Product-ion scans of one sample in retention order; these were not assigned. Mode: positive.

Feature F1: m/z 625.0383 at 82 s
strong (>30%): 622.029
medium (5-30%): 540.006 623.032
weak (<5%): 331.955 351.960 393.972 413.977 415.972 455.988 475.995 477.990 541.010 558.018

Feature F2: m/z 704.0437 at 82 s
strong (>30%): 644.008
medium (5-30%): 84.082 86.095 602.019 645.018

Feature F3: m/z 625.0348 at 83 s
strong (>30%): 622.029
medium (5-30%): 540.006 623.032
weak (<5%): 331.954 351.961 393.971 413.978 415.973 455.989 475.994 477.990 541.010 558.017

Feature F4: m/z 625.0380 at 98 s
strong (>30%): 622.029
medium (5-30%): 540.007 623.032
weak (<5%): 331.954 351.959 393.972 413.977 415.974 455.988 475.994 477.990 541.008 558.018

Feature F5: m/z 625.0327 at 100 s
strong (>30%): 622.029
medium (5-30%): 540.007 623.032
weak (<5%): 331.955 351.963 393.971 413.977 415.974 455.988 475.995 477.990 541.009 558.016

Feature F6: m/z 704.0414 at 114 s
strong (>30%): 644.008
medium (5-30%): 602.023 603.020 622.037 645.009 685.977
weak (<5%): 84.079

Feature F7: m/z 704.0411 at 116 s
strong (>30%): 644.010
medium (5-30%): 602.022 622.028 645.014

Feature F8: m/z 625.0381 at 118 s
strong (>30%): 622.029
medium (5-30%): 540.007 623.032
weak (<5%): 331.955 351.960 393.971 413.977 415.973 455.989 475.993 477.989 541.009 558.017

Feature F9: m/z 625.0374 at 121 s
strong (>30%): 622.029
medium (5-30%): 540.007 623.032
weak (<5%): 331.954 351.961 393.972 413.977 415.972 455.987 475.995 477.990 541.009 558.017

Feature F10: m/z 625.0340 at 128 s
strong (>30%): 622.029
medium (5-30%): 540.007 623.032
weak (<5%): 331.955 351.961 393.972 413.979 415.974 455.988 475.995 477.991 541.008 558.016

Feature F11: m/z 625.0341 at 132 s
strong (>30%): 622.029
medium (5-30%): 540.006 623.031
weak (<5%): 331.953 351.960 393.971 413.977 415.973 455.988 475.993 477.989 541.011 558.017

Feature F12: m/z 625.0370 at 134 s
strong (>30%): 622.028
medium (5-30%): 540.006 623.031
weak (<5%): 331.954 393.972 413.977 415.973 455.989 475.994 477.989 541.009 558.016

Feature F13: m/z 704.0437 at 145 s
strong (>30%): 644.010
medium (5-30%): 84.082 582.020 602.028 622.027 645.014 646.021
weak (<5%): 685.971

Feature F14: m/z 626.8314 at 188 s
strong (>30%): 624.033
medium (5-30%): 173.129 201.125 479.999 541.011 542.007 623.032 625.037
weak (<5%): 86.097 415.982 436.191 464.193 526.779 540.002 559.020 560.026 622.022 623.960

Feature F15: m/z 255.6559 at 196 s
strong (>30%): 110.072 178.135
medium (5-30%): 86.097 95.061 111.073 223.156 251.151
weak (<5%): 83.060 90.055 93.046 121.040 138.067 166.063 179.139 224.159 234.125 245.140 252.155

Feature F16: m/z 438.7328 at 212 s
strong (>30%): 86.098 120.081 143.119 164.106 175.118 212.129 230.142 342.187 357.179 359.203
medium (5-30%): 110.070 142.087 144.119 157.100 169.097 171.115 185.086 292.117

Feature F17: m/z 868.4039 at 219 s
strong (>30%): 234.109 274.104 341.186 359.192 369.177 387.187 482.220 868.403
medium (5-30%): 216.097 217.087 258.143 318.126 506.263 516.246 534.256 635.303 850.392 851.389

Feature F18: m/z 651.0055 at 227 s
strong (>30%): 136.076 182.082 239.103 554.299 554.801
medium (5-30%): 165.055 183.086 193.099 202.083 259.103 296.127 353.149 402.217 440.170 463.217 540.305 555.307 649.296

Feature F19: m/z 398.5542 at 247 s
strong (>30%): 120.082
medium (5-30%): 121.084 186.086 199.075 212.105 234.122 243.129 246.120 247.115 255.125 269.122 270.115 282.129 318.123 334.143 342.656 343.157 383.190

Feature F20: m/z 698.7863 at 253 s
strong (>30%): 120.081 177.087
medium (5-30%): 121.085 159.079 178.092 207.115 214.121 217.099 230.078 235.106 240.136 268.130 324.154 337.152 382.176 497.199 611.241
weak (<5%): 576.200

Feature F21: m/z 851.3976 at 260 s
strong (>30%): 187.143 215.139 344.183 471.183 585.268 585.764
medium (5-30%): 86.098 104.053 212.104 216.145 343.145 457.264 472.186 586.257 682.275 785.390 796.297 814.324

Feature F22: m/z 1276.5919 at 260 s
strong (>30%): 215.141 344.181 471.183 1047.961 1169.526 1276.591
medium (5-30%): 175.119 187.145 243.133 345.185 457.265 524.282 1048.454 1048.975 1049.464 1170.541 1171.532 1269.583

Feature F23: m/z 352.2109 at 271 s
strong (>30%): 221.105 249.099
medium (5-30%): 70.067 86.098 107.060 110.074 131.003 132.102 166.061 176.081 204.080 222.104 233.141 250.099
weak (<5%): 151.071 178.125 205.120 269.932

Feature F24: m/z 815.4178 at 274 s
strong (>30%): 110.071 322.115 340.125 427.155 815.418
medium (5-30%): 175.120 225.101 304.107 341.128 401.289 409.147 522.234 540.240 714.385 714.880 715.393 806.411 806.916

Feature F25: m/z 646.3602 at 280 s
strong (>30%): 173.128 201.125 644.009
medium (5-30%): 86.098 128.106 157.096 174.130 175.118 185.093 216.095 261.092 271.174 288.198 302.171 317.147 367.197 401.284 530.333

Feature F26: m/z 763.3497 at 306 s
strong (>30%): 221.129
medium (5-30%): 120.080 155.083 156.085 158.097 175.119 222.132 249.123 262.150 302.150 680.305 680.642 680.983 681.306 708.317 709.307 752.339 752.842

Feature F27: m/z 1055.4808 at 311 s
strong (>30%): 120.081 217.082 221.128 231.098 235.094 300.119 302.149 318.134 336.142 429.162 447.172 536.252 552.217 784.371
medium (5-30%): 203.103 449.218 651.284 697.332

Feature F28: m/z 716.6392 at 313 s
strong (>30%): 120.080 221.129
medium (5-30%): 70.067 121.084 155.083 176.107 177.105 217.084 222.136 249.123 302.151 502.694 537.222 551.224 624.760 633.600 634.269 660.250

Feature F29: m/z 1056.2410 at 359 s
strong (>30%): 86.097 169.134 395.230 1056.242
medium (5-30%): 120.080 147.079 197.131 248.126 367.237 439.257 492.284 563.354 591.346 603.347 704.435 832.497 924.835 925.177

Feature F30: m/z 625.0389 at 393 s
strong (>30%): 622.029
medium (5-30%): 540.006 623.032
weak (<5%): 331.954 351.962 393.971 413.977 415.973 455.989 475.994 477.990 541.008 558.018

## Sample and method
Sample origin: Homo sapiens
Mass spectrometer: maXis
Material: blood plasma
Extract: ethanol-water (9:1)
Method: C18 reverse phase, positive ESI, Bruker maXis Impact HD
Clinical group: depression
Data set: U19 - HNRC Plasma HIV and Depression - Updated Project - ReDU
